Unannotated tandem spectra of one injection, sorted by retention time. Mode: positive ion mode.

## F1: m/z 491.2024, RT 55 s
144.0811=0.04, 146.0598=0.17, 159.0924=0.05, 188.0702=1.00, 189.0736=0.13, 205.0962=0.18, 206.1013=0.03

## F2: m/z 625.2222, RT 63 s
175.0410=0.02, 234.0718=0.13, 324.1045=1.00, 325.1080=0.16, 326.1101=0.04, 329.9557=0.02, 331.9496=0.05, 393.9688=0.05, 413.9786=0.03, 455.9809=0.03, 475.9927=0.04, 477.9889=0.03, 478.9992=0.03, 495.9928=0.02, 540.0074=0.08, 541.0045=0.03, 558.0154=0.02, 559.0177=0.02, 622.0288=0.55, 623.0316=0.20

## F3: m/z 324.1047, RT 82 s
120.0823=0.15, 123.0910=0.21, 124.0788=0.13, 144.0804=0.38, 146.0575=0.17, 149.0633=0.13, 164.1127=0.16, 176.0415=0.35, 177.0191=0.13, 184.0356=0.13, 198.0270=0.13, 202.1098=0.13, 207.0344=0.17, 219.0106=0.14, 224.0703=0.15, 234.0722=0.36, 242.0827=0.13, 246.0175=0.13, 265.0058=0.18, 272.1783=0.13, 276.9017=0.18, 324.1028=1.00

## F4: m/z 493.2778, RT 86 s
112.1110=0.37, 129.1364=0.47, 155.1200=0.44, 162.0537=0.27, 163.0597=0.20, 164.1042=0.29, 182.0800=0.19, 182.1188=0.16, 198.1597=0.27, 200.1282=0.30, 229.1635=0.20, 240.1698=0.29, 246.0129=0.21, 247.0879=0.16, 265.0840=0.23, 266.0851=0.19, 282.0256=0.24, 307.1664=0.39, 332.1675=0.30, 464.2572=0.21, 491.3147=0.18, 493.2790=1.00

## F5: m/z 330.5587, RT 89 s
107.0479=0.16, 116.0476=0.09, 134.0591=0.14, 162.0551=1.00, 163.0580=0.21, 164.0678=0.07, 200.0009=0.10, 202.0166=0.21, 208.0585=0.25, 215.9957=0.07, 218.0138=0.15, 220.0314=0.17, 236.0221=0.13, 238.0370=0.16, 246.0076=0.29, 247.0103=0.09, 254.0326=0.11, 256.0463=0.09, 264.0173=0.26, 282.0265=0.40, 291.0050=0.09, 300.0405=0.12

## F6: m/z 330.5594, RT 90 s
107.0481=0.06, 134.0591=0.11, 144.0437=0.07, 162.0543=1.00, 163.0576=0.13, 164.0649=0.06, 184.0047=0.07, 200.0031=0.10, 202.0166=0.15, 206.0131=0.10, 208.0593=0.15, 218.0120=0.13, 220.0262=0.17, 236.0208=0.10, 238.0384=0.11, 246.0059=0.25, 254.0351=0.11, 256.0470=0.05, 264.0171=0.28, 265.0185=0.07, 282.0271=0.40, 283.0300=0.06

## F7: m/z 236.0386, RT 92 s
89.0389=0.08, 116.0482=0.38, 134.0584=0.19, 144.0438=0.37, 148.0406=0.10, 162.0544=1.00, 163.0577=0.09, 174.0233=0.09, 184.0051=0.17, 192.0343=0.10, 200.0012=0.11, 202.0169=0.31, 205.0040=0.06, 206.0108=0.15, 208.0270=0.06, 210.0444=0.07, 218.0111=0.07, 219.9688=0.09, 220.0281=0.25, 223.0161=0.08, 224.0218=0.12, 228.0524=0.07

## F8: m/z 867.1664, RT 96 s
246.0065=0.02, 264.0167=0.05, 282.0270=0.06, 453.0601=1.00, 454.0627=0.20, 455.0654=0.06, 471.0706=0.23, 472.0733=0.05

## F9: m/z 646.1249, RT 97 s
162.0548=0.15, 163.0592=0.03, 190.0495=0.07, 208.0589=0.08, 230.0416=0.16, 268.0382=0.04, 365.0705=0.06, 383.0778=0.03, 393.0660=0.21, 394.0698=0.06, 395.0793=0.05, 411.0768=0.66, 412.0805=0.14, 437.0818=0.38, 438.0837=0.12, 439.0710=1.00, 440.0749=0.30, 441.0753=0.07, 453.0576=0.04, 457.0817=0.24, 458.0851=0.08, 475.0888=0.07

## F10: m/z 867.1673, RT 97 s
246.0069=0.03, 264.0173=0.04, 282.0282=0.05, 453.0602=1.00, 454.0632=0.20, 455.0636=0.04, 471.0700=0.26, 472.0733=0.05

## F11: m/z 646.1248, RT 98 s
162.0549=0.07, 163.0572=0.04, 190.0485=0.06, 208.0599=0.06, 230.0407=0.18, 268.0390=0.04, 365.0721=0.04, 393.0633=0.22, 394.0662=0.07, 395.0793=0.05, 411.0755=0.55, 412.0791=0.16, 413.0846=0.05, 437.0812=0.38, 438.0808=0.15, 439.0716=1.00, 440.0726=0.19, 441.0793=0.04, 453.0571=0.04, 457.0783=0.27, 458.0845=0.07, 475.0909=0.05

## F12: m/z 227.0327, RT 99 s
106.0641=0.05, 116.0489=0.20, 134.0600=0.17, 144.0441=0.51, 145.0506=0.06, 148.0394=0.05, 162.0544=1.00, 163.0580=0.15, 172.0072=0.10, 174.0216=0.19, 184.0062=0.10, 190.0166=0.11, 192.0320=0.17, 200.0030=0.11, 202.0168=0.28, 206.0122=0.19, 207.0184=0.06, 208.0258=0.05, 218.0118=0.19, 220.0288=0.21, 223.0129=0.06, 224.0233=0.15

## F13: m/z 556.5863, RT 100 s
107.0487=0.45, 126.0559=0.20, 132.0696=0.23, 156.0648=0.25, 162.0551=1.00, 163.0563=0.30, 190.0498=0.35, 208.0598=0.42, 208.0958=0.35, 246.0048=0.18, 251.1023=0.25, 255.0076=0.33, 264.0177=0.49, 264.0527=0.19, 265.0169=0.19, 270.0961=0.21, 273.0255=0.43, 282.0288=0.56, 349.1213=0.18, 440.0737=0.22, 496.0964=0.32, 509.0150=0.24

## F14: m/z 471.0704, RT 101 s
107.0536=0.27, 162.0553=0.83, 188.0725=0.58, 189.0728=0.28, 208.0634=0.28, 221.9856=0.30, 230.0411=1.00, 246.0090=0.59, 262.0143=0.78, 263.1275=0.29, 264.0176=0.64, 267.1214=0.34, 282.0258=0.74, 292.1204=0.28, 295.0981=0.29, 351.0417=0.34, 353.0624=0.81, 395.0345=0.62, 397.0489=0.56, 398.0432=0.32, 399.0618=0.35, 407.0255=0.28

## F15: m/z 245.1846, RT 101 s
116.0490=0.09, 134.0610=0.15, 144.0439=0.23, 162.0547=1.00, 163.0572=0.05, 172.0058=0.06, 174.0220=0.08, 184.0070=0.10, 190.0172=0.08, 192.0330=0.09, 200.0007=0.11, 202.0158=0.23, 203.0187=0.04, 206.0112=0.13, 208.0283=0.05, 210.0420=0.09, 215.9964=0.04, 218.0127=0.09, 220.0280=0.20, 224.0235=0.13, 236.0227=0.16, 238.0384=0.18

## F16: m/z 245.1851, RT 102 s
86.0981=0.05, 116.0495=0.13, 134.0603=0.16, 144.0440=0.33, 162.0548=1.00, 163.0564=0.10, 172.0084=0.05, 174.0237=0.06, 184.0054=0.14, 190.0173=0.07, 192.0330=0.11, 200.0018=0.08, 202.0168=0.18, 206.0121=0.15, 208.0268=0.05, 210.0426=0.08, 218.0120=0.09, 220.0292=0.14, 223.0114=0.06, 224.0212=0.11, 236.0222=0.19, 238.0376=0.18

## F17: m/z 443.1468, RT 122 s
107.0479=0.31, 128.0724=0.14, 130.0852=0.55, 136.0753=0.12, 139.0368=0.15, 146.0588=0.13, 147.0446=0.12, 147.1129=0.20, 165.0156=0.45, 179.0341=0.16, 192.1016=0.82, 206.1180=0.18, 210.1087=0.14, 242.0422=0.14, 246.0144=0.11, 255.1326=1.00, 274.0756=0.26, 275.0755=0.13, 301.0782=0.13, 309.0764=0.13, 337.1043=0.46, 441.2587=0.14

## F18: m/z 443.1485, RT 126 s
84.0809=0.15, 85.0843=0.12, 107.0489=0.19, 128.0698=0.16, 130.0882=0.42, 165.0181=0.16, 179.0350=0.14, 184.0749=0.11, 192.1022=0.80, 210.1114=0.11, 219.0800=0.10, 237.1216=0.13, 239.1102=0.13, 247.0694=0.14, 255.1311=1.00, 257.1444=0.12, 274.0729=0.37, 293.0863=0.18, 309.0811=0.12, 337.1030=0.14, 339.1022=0.11, 370.8371=0.12

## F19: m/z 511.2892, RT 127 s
84.0891=0.14, 88.0429=0.13, 89.0418=0.14, 112.1123=0.24, 116.0692=0.13, 129.1374=0.38, 145.0600=0.12, 147.0541=0.13, 148.0732=0.17, 151.1124=0.13, 185.0381=0.30, 223.1096=0.16, 232.9379=0.14, 237.0734=0.13, 358.1120=0.13, 368.1505=0.22, 416.0957=0.16, 437.2085=0.27, 439.2200=0.23, 440.2166=0.19, 494.2666=0.36, 511.2866=1.00

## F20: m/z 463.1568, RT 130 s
98.9783=0.14, 110.0672=0.17, 120.0682=0.12, 122.0609=0.12, 165.0178=0.13, 191.0949=0.17, 195.1059=0.12, 205.0460=1.00, 205.0878=0.13, 206.0501=0.22, 208.0668=0.15, 220.0620=0.13, 237.0970=0.12, 239.0701=0.12, 263.0885=0.13, 266.0788=0.16, 299.0528=0.14, 299.1454=0.13, 317.0715=0.13, 336.1287=0.13, 368.8871=0.12, 463.1552=0.42

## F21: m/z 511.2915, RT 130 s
112.1103=0.28, 129.1377=0.22, 146.0601=0.14, 169.1357=0.15, 172.0318=0.13, 173.1380=0.15, 225.0533=0.13, 234.1712=0.13, 253.0958=0.20, 268.0581=0.15, 269.0778=0.14, 299.1290=0.13, 307.0840=0.14, 331.0947=0.16, 340.8675=0.17, 384.7037=0.14, 416.1279=0.13, 437.2014=0.37, 438.2098=0.21, 455.2385=0.20, 494.2665=0.20, 511.2870=1.00

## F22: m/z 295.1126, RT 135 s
91.0525=0.19, 107.0518=0.10, 108.0492=0.11, 118.0617=0.11, 119.0377=0.19, 119.0413=0.11, 120.0777=0.14, 129.1043=0.17, 136.0614=1.00, 137.0636=0.13, 145.0646=0.10, 150.0973=0.12, 157.0546=0.11, 162.0396=0.51, 168.0783=0.16, 174.0610=0.11, 179.1571=0.12, 212.9540=0.15, 218.0405=0.10, 254.9075=0.19, 256.0645=0.10, 276.9079=0.13

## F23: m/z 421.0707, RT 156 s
86.0993=0.10, 107.0510=0.15, 110.0687=0.20, 120.0781=0.10, 122.0619=0.10, 136.0732=0.13, 146.0589=0.11, 165.0148=0.10, 177.0110=0.09, 179.0325=0.10, 186.0226=0.19, 202.0149=0.16, 204.0336=0.10, 214.0470=0.10, 220.0271=0.27, 222.0454=0.15, 230.0133=0.53, 238.0386=0.18, 248.0228=1.00, 266.0326=0.92, 267.0312=0.12, 421.0734=0.17

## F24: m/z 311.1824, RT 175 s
98.0955=0.23, 105.0719=0.19, 107.0517=0.30, 110.9753=0.17, 119.0490=0.20, 129.1001=0.16, 130.0654=0.25, 137.0585=0.19, 146.0596=0.16, 147.0446=0.38, 165.0513=0.17, 167.0699=0.18, 168.0392=0.30, 170.1065=0.15, 177.0179=0.17, 195.0273=0.16, 203.0028=0.16, 240.0970=0.15, 263.1597=0.29, 267.0885=0.15, 293.1697=0.40, 311.1812=1.00

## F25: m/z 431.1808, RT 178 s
107.0482=0.05, 125.0735=0.05, 126.0929=0.06, 130.0857=0.17, 136.0725=0.04, 145.0285=0.13, 147.0423=0.09, 147.1117=0.15, 149.0620=0.06, 159.0903=0.06, 165.0176=1.00, 166.0199=0.12, 177.0544=0.29, 183.0275=0.12, 191.0352=0.05, 211.1129=0.04, 273.0737=0.04, 285.0744=0.28, 286.0780=0.10, 299.0918=0.05, 323.0872=0.05, 429.2424=0.08

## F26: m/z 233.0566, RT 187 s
79.0523=0.06, 98.9747=0.41, 105.0002=0.28, 107.0489=1.00, 108.0525=0.08, 110.9747=0.33, 123.0105=0.10, 124.9913=0.07, 126.9717=0.07, 128.9850=0.13, 132.9966=0.11, 139.0042=0.10, 146.9958=0.06, 148.9888=0.12, 151.0056=0.53, 152.0079=0.07, 152.9865=0.09, 153.0221=0.08, 166.9982=0.09, 169.0172=0.43, 187.0272=0.26, 219.0175=0.08

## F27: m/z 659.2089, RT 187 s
107.0491=1.00, 108.0532=0.09, 198.9885=0.08, 201.0065=0.06, 217.0013=0.07, 233.0551=0.13, 235.0117=0.05, 242.0593=0.05, 307.0475=0.07, 311.0399=0.05, 313.0586=0.08, 325.0583=0.45, 326.0616=0.06, 329.0518=0.09, 343.0677=0.65, 344.0711=0.10, 373.0786=0.06, 437.1100=0.35, 438.1161=0.08, 465.1078=0.06, 623.1626=0.22, 624.1678=0.08

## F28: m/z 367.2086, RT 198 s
100.0750=0.12, 105.0687=0.19, 107.0479=0.15, 110.0714=0.24, 120.0792=0.29, 129.1013=0.10, 145.0982=0.27, 187.1091=0.10, 192.0992=0.12, 201.0625=0.12, 203.1425=0.10, 207.1109=0.22, 215.1151=0.11, 238.9901=0.10, 240.1590=0.10, 244.0868=0.10, 263.0964=0.11, 269.0811=0.11, 279.1622=0.10, 332.2159=0.18, 365.1950=0.13, 367.2081=1.00

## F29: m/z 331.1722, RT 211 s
107.0501=0.04, 121.0637=0.03, 123.0447=0.04, 131.0851=0.03, 133.0747=0.03, 135.0511=0.03, 153.0171=0.03, 171.0703=0.03, 172.1301=0.03, 179.0347=0.05, 183.0876=0.04, 191.0527=0.03, 201.1142=0.05, 219.0759=0.03, 247.0686=0.03, 259.1507=1.00, 260.1553=0.08, 261.1583=0.04, 264.0990=0.03, 273.1673=0.03, 329.1907=0.04, 331.1726=0.57

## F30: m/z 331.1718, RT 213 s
129.0633=0.04, 131.0452=0.04, 133.0656=0.04, 147.0461=0.04, 147.1136=0.05, 171.0762=0.04, 175.1104=0.05, 179.0361=0.05, 191.0338=0.06, 209.0435=0.06, 209.0684=0.05, 213.0916=0.04, 227.0561=0.06, 231.0834=0.04, 235.0793=0.04, 245.0657=0.12, 251.1758=0.04, 259.1512=1.00, 260.1543=0.16, 273.0724=0.06, 273.1672=0.05, 331.1706=0.93

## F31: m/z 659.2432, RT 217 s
105.0338=1.00, 106.0366=0.08, 107.0488=0.17, 116.0699=0.08, 120.0789=0.08, 127.0379=0.18, 132.1004=0.08, 190.0869=0.07, 226.1060=0.11, 229.1189=0.08, 231.0627=0.09, 243.1308=0.07, 249.0744=0.17, 252.0827=0.09, 263.1359=0.07, 267.0846=0.33, 268.0868=0.07, 337.0725=0.08, 413.1931=0.07, 425.1738=0.10, 642.2161=0.08, 659.2370=0.12

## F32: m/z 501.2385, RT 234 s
107.0505=0.31, 136.0757=0.06, 168.1021=0.17, 205.0508=0.06, 226.1199=0.10, 231.1468=0.11, 234.0749=0.07, 249.1648=0.06, 260.1266=0.07, 272.1273=1.00, 273.1332=0.28, 273.1570=0.14, 274.1454=0.26, 285.0707=0.08, 291.1706=0.27, 366.1736=0.08, 395.1943=0.06, 397.2106=0.18, 398.2128=0.11, 480.3159=0.15, 481.3145=0.11, 501.2372=0.10

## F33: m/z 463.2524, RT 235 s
107.0500=0.05, 110.0712=0.17, 120.0824=0.06, 133.0336=0.05, 150.0597=0.06, 152.9806=0.05, 165.1306=0.04, 166.0823=0.04, 192.1010=0.09, 205.0503=0.05, 217.1261=0.05, 251.1787=0.04, 275.1979=0.05, 282.1519=0.05, 333.1876=0.06, 391.2303=1.00, 392.2341=0.34, 405.2441=0.06, 450.1754=0.10, 461.2570=0.05, 461.2974=0.11, 463.2525=0.94

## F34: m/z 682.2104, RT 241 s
105.0338=0.18, 107.0489=0.04, 113.0209=0.06, 116.0715=0.04, 132.0440=0.03, 146.0581=0.05, 176.0674=0.32, 248.0863=0.05, 264.0854=0.05, 266.0995=0.34, 267.0972=0.07, 289.0679=0.07, 290.0695=0.04, 310.0893=0.77, 311.0910=0.09, 395.1122=0.04, 411.1029=0.06, 413.1180=0.14, 576.1715=0.04, 592.1798=0.19, 593.1780=0.06, 682.2101=1.00

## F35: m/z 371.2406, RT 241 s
105.0333=0.27, 107.0487=0.49, 109.1009=0.22, 119.0876=0.23, 121.0991=0.27, 130.0647=0.63, 137.0952=0.26, 147.1130=0.39, 176.0748=0.25, 187.0336=0.22, 191.0345=0.28, 195.1147=0.22, 202.0137=0.22, 203.1391=0.23, 204.0331=0.24, 222.0419=0.22, 227.1016=0.34, 228.1066=0.22, 285.0973=0.29, 287.2010=0.22, 369.2211=0.49, 371.2375=1.00

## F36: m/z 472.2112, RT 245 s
107.0491=0.76, 108.0525=0.06, 154.0858=0.34, 180.1012=0.18, 186.0904=0.09, 200.1065=0.14, 213.0891=0.11, 242.1160=0.08, 258.1115=0.54, 259.1189=0.31, 260.1268=0.90, 261.1312=0.14, 272.1270=0.09, 292.1327=0.09, 306.1483=0.28, 307.1500=0.07, 351.1818=0.06, 364.1534=0.17, 365.1599=0.41, 366.1682=1.00, 367.1710=0.21, 472.2098=0.19

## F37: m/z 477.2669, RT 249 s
105.0344=0.03, 131.0828=0.03, 195.0659=0.02, 228.0477=0.03, 229.0738=0.07, 253.1086=0.03, 272.0364=0.03, 289.1562=0.03, 297.0702=0.04, 333.1713=0.05, 334.1732=0.03, 347.2024=0.03, 351.1814=0.08, 352.1877=0.04, 369.1914=0.03, 405.2442=0.96, 406.2491=0.24, 407.2513=0.03, 419.2577=0.04, 433.1577=0.03, 475.2791=0.03, 477.2658=1.00

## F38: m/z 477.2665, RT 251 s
107.0486=0.04, 177.0182=0.12, 187.1418=0.04, 195.0280=0.05, 211.0748=0.02, 253.0467=0.04, 271.0568=0.09, 289.1567=0.03, 297.0763=0.08, 333.1692=0.04, 347.2019=0.03, 351.1856=0.05, 352.1865=0.02, 370.1989=0.03, 391.1169=0.07, 405.2447=0.78, 406.2480=0.21, 407.2513=0.03, 419.2581=0.04, 433.1572=0.05, 475.2709=0.04, 477.2662=1.00

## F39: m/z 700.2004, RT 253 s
107.0483=0.12, 121.0639=0.08, 139.0387=0.04, 165.0171=0.15, 177.0179=0.21, 178.0213=0.04, 179.0316=0.03, 191.0334=0.03, 195.0293=0.08, 273.0747=0.13, 285.0744=0.32, 286.0783=0.07, 293.1855=0.04, 297.0744=1.00, 298.0771=0.17, 299.0814=0.04, 301.0693=0.21, 302.0740=0.03, 313.0692=0.31, 314.0741=0.04, 585.1357=0.06, 586.1419=0.03

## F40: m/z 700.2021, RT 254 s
107.0497=0.03, 116.0703=0.03, 121.0648=0.04, 139.0378=0.02, 165.0181=0.10, 177.0174=0.24, 178.0220=0.03, 183.0279=0.03, 195.0277=0.11, 273.0746=0.04, 285.0741=0.20, 285.1122=0.02, 286.0777=0.05, 297.0743=1.00, 298.0774=0.20, 299.0811=0.03, 301.0689=0.15, 302.0728=0.02, 313.0699=0.07, 314.0724=0.04, 585.1333=0.05, 586.1408=0.02

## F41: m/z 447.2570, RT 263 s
107.0483=0.03, 121.0635=0.02, 136.0627=0.03, 147.0415=0.03, 153.0179=0.04, 273.0771=0.04, 301.1970=0.02, 311.0209=0.02, 347.0429=0.06, 348.0455=0.02, 365.0524=0.02, 375.2334=1.00, 376.2376=0.15, 377.2367=0.03, 389.2489=0.04, 398.3275=0.03, 399.3246=0.02, 445.2573=0.07, 447.2557=0.72

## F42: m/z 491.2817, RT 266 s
107.0488=0.02, 107.0845=0.02, 179.0353=0.02, 255.1716=0.02, 263.1426=0.02, 273.1559=0.02, 312.1973=0.02, 331.1519=0.02, 349.1539=0.02, 351.1830=0.02, 361.2185=0.02, 369.1965=0.03, 407.2554=0.02, 419.2611=0.78, 420.2643=0.17, 421.2652=0.05, 433.2772=0.02, 475.3133=0.03, 489.3163=0.03, 491.2818=1.00

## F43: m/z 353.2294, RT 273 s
105.0688=0.14, 107.0842=0.14, 109.0621=0.13, 137.0566=0.17, 137.1032=0.19, 145.0598=0.14, 149.0608=0.13, 155.0831=0.14, 159.1153=0.13, 161.0605=0.15, 163.1510=0.14, 165.0193=0.24, 171.1173=0.18, 178.9984=0.16, 179.0906=0.17, 181.0540=0.15, 219.0103=0.16, 225.1608=0.12, 227.1455=0.14, 293.1573=0.14, 351.2113=0.13, 353.2297=1.00

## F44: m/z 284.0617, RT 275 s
98.9735=0.05, 105.0019=0.05, 105.0327=0.11, 107.0487=0.16, 121.0271=0.04, 123.0067=0.07, 137.0236=0.07, 148.9908=0.04, 160.9904=0.04, 163.0388=0.05, 165.0180=1.00, 166.0217=0.11, 167.0022=0.07, 173.0932=0.05, 179.0047=0.04, 179.0323=0.06, 181.0159=0.04, 183.0291=0.11, 185.0137=0.08, 187.0263=0.05, 193.0565=0.05, 223.1115=0.05

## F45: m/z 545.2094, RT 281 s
132.1010=0.21, 137.0585=0.21, 167.0697=0.23, 213.1613=0.22, 268.1920=0.21, 355.2622=0.33, 361.2384=0.21, 371.2090=0.20, 411.2194=0.46, 411.2879=0.21, 412.2879=0.30, 429.2289=1.00, 429.3002=0.92, 430.3031=0.34, 447.2413=0.54, 465.2537=0.38, 509.1918=0.34, 527.2034=0.52, 528.2043=0.30, 543.2531=0.21, 543.3211=0.31, 545.2114=0.22

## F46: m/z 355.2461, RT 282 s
91.0550=0.04, 94.0759=0.02, 105.0710=0.05, 107.0852=0.04, 119.0843=0.03, 122.0610=0.04, 129.0701=0.03, 133.1001=0.04, 134.1056=0.03, 143.0844=0.04, 145.1000=0.03, 147.1184=0.04, 159.1156=0.03, 171.1167=0.04, 173.1306=0.05, 184.2068=0.03, 185.1308=0.04, 187.1464=0.02, 200.1999=0.03, 213.1618=0.06, 241.1976=0.03, 355.2448=1.00

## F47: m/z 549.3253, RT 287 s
105.0324=0.02, 107.0492=0.01, 151.1129=0.01, 179.0331=0.06, 184.1216=0.01, 241.0947=0.02, 289.0718=0.03, 355.2646=0.02, 399.3314=0.01, 430.3059=0.02, 477.3053=0.43, 478.3085=0.12, 479.3060=0.02, 491.3198=0.02, 492.3251=0.01, 507.1558=0.02, 529.3323=0.02, 531.3293=0.01, 546.3476=0.02, 546.4166=0.01, 547.3600=0.11, 549.3263=1.00

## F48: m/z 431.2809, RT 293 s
91.0568=0.08, 105.0694=0.06, 107.0505=0.05, 109.1013=0.06, 121.1018=0.10, 131.0871=0.08, 133.1041=0.06, 135.0802=0.06, 145.1031=0.09, 147.1152=0.08, 159.1188=0.09, 161.1339=0.07, 165.0179=0.06, 173.1326=0.09, 213.1647=0.06, 317.2092=0.05, 355.2633=0.11, 373.2711=0.07, 383.0839=0.05, 413.3064=0.06, 429.2662=0.12, 431.2795=1.00

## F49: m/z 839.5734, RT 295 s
355.2656=0.06, 373.2773=0.04, 379.2980=0.02, 429.2646=0.21, 430.2693=0.06, 431.2814=1.00, 432.2841=0.29, 433.2870=0.07, 447.2739=0.05, 449.2946=0.02, 632.9210=0.02

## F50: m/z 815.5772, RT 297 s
145.1041=0.05, 159.1193=0.07, 161.1334=0.07, 245.1564=0.10, 271.1728=0.17, 272.1776=0.04, 317.2281=0.05, 319.2442=0.05, 335.2408=0.30, 336.2429=0.10, 337.2557=0.16, 353.2514=0.78, 354.2548=0.24, 355.2672=1.00, 356.2705=0.23, 371.2623=0.36, 372.2650=0.09, 373.2781=0.63, 374.2820=0.16, 389.2729=0.29, 390.2746=0.06, 411.2046=0.05

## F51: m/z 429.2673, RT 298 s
93.0731=0.04, 107.0498=0.04, 131.0872=0.04, 133.1035=0.06, 135.1220=0.03, 143.0854=0.04, 145.1038=0.05, 147.1177=0.04, 157.1011=0.03, 159.1214=0.04, 161.1348=0.04, 171.1162=0.03, 173.1352=0.03, 199.1488=0.04, 213.1657=0.04, 228.0485=0.03, 253.1932=0.03, 353.2492=0.03, 371.2617=0.04, 413.3141=0.05, 427.2540=0.08, 429.2673=1.00

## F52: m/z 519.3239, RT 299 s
197.1099=0.02, 197.1324=0.02, 215.1209=0.02, 289.0733=0.02, 328.2070=0.02, 413.1278=0.03, 447.3018=0.77, 448.3045=0.19, 449.3070=0.03, 519.3245=1.00

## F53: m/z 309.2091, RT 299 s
93.0724=0.13, 105.0701=0.18, 107.0504=0.13, 117.0725=0.08, 125.0619=0.10, 135.0872=0.13, 140.0381=0.09, 149.0986=0.09, 153.8055=0.09, 158.1214=0.09, 173.1346=0.11, 183.1178=0.10, 199.1064=0.09, 202.1019=0.09, 214.1134=0.12, 223.1173=0.09, 225.1660=0.11, 226.1252=0.13, 241.0439=0.10, 252.1877=0.11, 307.1721=0.12, 309.2078=1.00

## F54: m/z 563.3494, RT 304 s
143.0849=0.03, 154.0889=0.02, 210.0178=0.02, 225.1646=0.02, 239.1019=0.02, 297.1112=0.02, 336.0690=0.02, 337.2561=0.03, 355.2726=0.03, 422.2166=0.02, 431.2776=0.02, 432.7547=0.02, 491.3276=0.45, 492.3311=0.11, 493.3349=0.03, 504.3368=0.02, 505.3434=0.02, 519.2659=0.05, 520.2697=0.02, 545.3427=0.02, 561.3400=0.05, 563.3505=1.00

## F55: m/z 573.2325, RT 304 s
133.1037=0.07, 142.9431=0.06, 147.0481=0.08, 165.0198=0.06, 283.1685=0.07, 285.0835=0.07, 328.0858=0.35, 329.0931=1.00, 330.0989=0.24, 331.1002=0.10, 337.2579=0.07, 355.2619=0.08, 427.1898=0.10, 448.1487=0.17, 449.1524=0.79, 450.1607=0.43, 451.1645=0.14, 452.1707=0.06, 453.1749=0.11, 518.3328=0.07, 571.3167=0.08, 573.2324=0.35

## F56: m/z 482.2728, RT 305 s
86.0987=0.05, 107.0874=0.05, 117.0713=0.04, 121.1035=0.04, 123.1188=0.04, 157.1061=0.04, 158.0989=0.11, 161.1359=0.04, 169.1381=0.05, 176.1106=0.13, 188.1448=0.05, 203.1231=0.04, 212.1051=0.04, 245.1659=0.06, 289.1951=0.18, 317.1841=0.37, 318.1850=0.12, 335.1940=1.00, 336.1961=0.28, 353.2050=0.59, 354.2077=0.12, 465.2596=0.04

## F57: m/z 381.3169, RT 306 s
95.0885=0.03, 107.0511=0.05, 123.0092=0.08, 141.0178=0.03, 147.0465=0.08, 153.0228=0.08, 165.0206=1.00, 166.0247=0.12, 167.0237=0.03, 179.0359=0.03, 183.0316=0.10, 191.0357=0.04, 273.0803=0.17, 274.0818=0.06, 285.0813=0.11, 301.2184=0.03, 344.2611=0.03, 346.2777=0.06, 348.2939=0.03, 364.2931=0.03, 379.2530=0.04, 381.3154=0.07

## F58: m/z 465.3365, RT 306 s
107.0527=0.06, 123.0463=0.07, 147.1177=0.07, 150.0927=0.05, 156.1418=0.06, 159.1209=0.07, 165.0185=0.08, 213.1697=0.05, 253.1957=0.07, 270.2308=0.06, 301.2035=0.07, 317.0670=0.07, 319.2143=0.13, 320.2166=0.07, 321.2122=0.07, 335.1924=0.06, 337.2286=0.10, 353.2850=0.05, 447.2458=0.10, 463.2480=0.07, 463.3163=0.07, 465.3369=1.00

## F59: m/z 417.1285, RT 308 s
93.0616=0.31, 107.0508=0.77, 107.0873=0.18, 108.0463=0.84, 109.0490=0.14, 131.0492=0.21, 146.0990=0.21, 153.1070=0.15, 156.0797=1.00, 162.1374=0.18, 170.0987=0.14, 181.0693=0.16, 181.1002=0.35, 198.0949=0.34, 214.0893=0.43, 218.0252=0.18, 245.1062=0.22, 262.0562=0.21, 311.0833=0.27, 353.2036=0.14, 415.2992=0.15, 417.1270=0.18

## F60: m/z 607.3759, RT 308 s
107.0502=0.04, 107.0891=0.04, 159.0864=0.03, 163.0430=0.03, 189.0364=0.04, 213.0951=0.03, 219.1459=0.03, 257.0850=0.04, 289.1591=0.03, 413.2669=0.03, 467.2471=0.03, 469.2730=0.05, 487.2819=0.23, 488.2794=0.03, 535.3542=0.11, 567.2371=0.08, 585.2520=0.05, 588.4286=0.03, 604.3902=0.04, 605.3774=0.04, 605.4108=0.04, 607.3747=1.00

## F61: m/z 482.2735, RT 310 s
86.0987=0.12, 120.0828=0.14, 126.1295=0.07, 132.0815=0.09, 158.0991=0.32, 159.1023=0.08, 160.0777=0.17, 169.1353=0.17, 176.1095=1.00, 177.1116=0.18, 188.1459=0.50, 189.1481=0.08, 245.1674=0.24, 279.1734=0.16, 289.1944=0.65, 290.1981=0.13, 317.1850=0.38, 335.1944=0.69, 335.2416=0.10, 336.1966=0.20, 353.2043=0.42, 354.2073=0.07

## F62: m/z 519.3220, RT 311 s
132.0669=0.12, 145.1027=0.07, 150.0931=0.07, 166.0896=0.08, 193.1260=0.06, 301.2225=0.05, 372.2959=0.10, 390.3025=0.10, 409.2772=0.11, 445.3480=0.08, 447.2998=0.90, 448.3020=0.29, 449.3054=0.08, 464.3656=0.06, 469.3034=0.06, 487.3175=0.05, 498.3351=0.05, 504.3395=0.36, 505.3381=0.10, 516.3452=0.33, 517.3550=0.17, 519.3220=1.00

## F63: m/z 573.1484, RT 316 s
139.0410=0.10, 147.0468=0.03, 165.0207=1.00, 166.0240=0.08, 167.0351=0.05, 179.0360=0.05, 183.0313=0.08, 195.0305=0.04, 255.0694=0.04, 285.0797=0.42, 286.0824=0.06, 287.0951=0.22, 288.0984=0.05, 301.0752=0.19, 302.0787=0.04, 330.1011=0.05, 355.2674=0.04, 447.2473=0.08, 450.1602=0.11, 451.1619=0.04, 465.2592=0.09, 466.2629=0.04

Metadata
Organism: Mus musculus
Acquired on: maXis
Study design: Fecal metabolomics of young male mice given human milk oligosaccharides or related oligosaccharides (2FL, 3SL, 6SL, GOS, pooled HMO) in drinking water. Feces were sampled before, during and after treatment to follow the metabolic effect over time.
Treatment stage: Treatment
Treatment: GOS in drinking water
Time: day of treatment: d2
Method: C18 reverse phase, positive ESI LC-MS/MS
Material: feces
Accession: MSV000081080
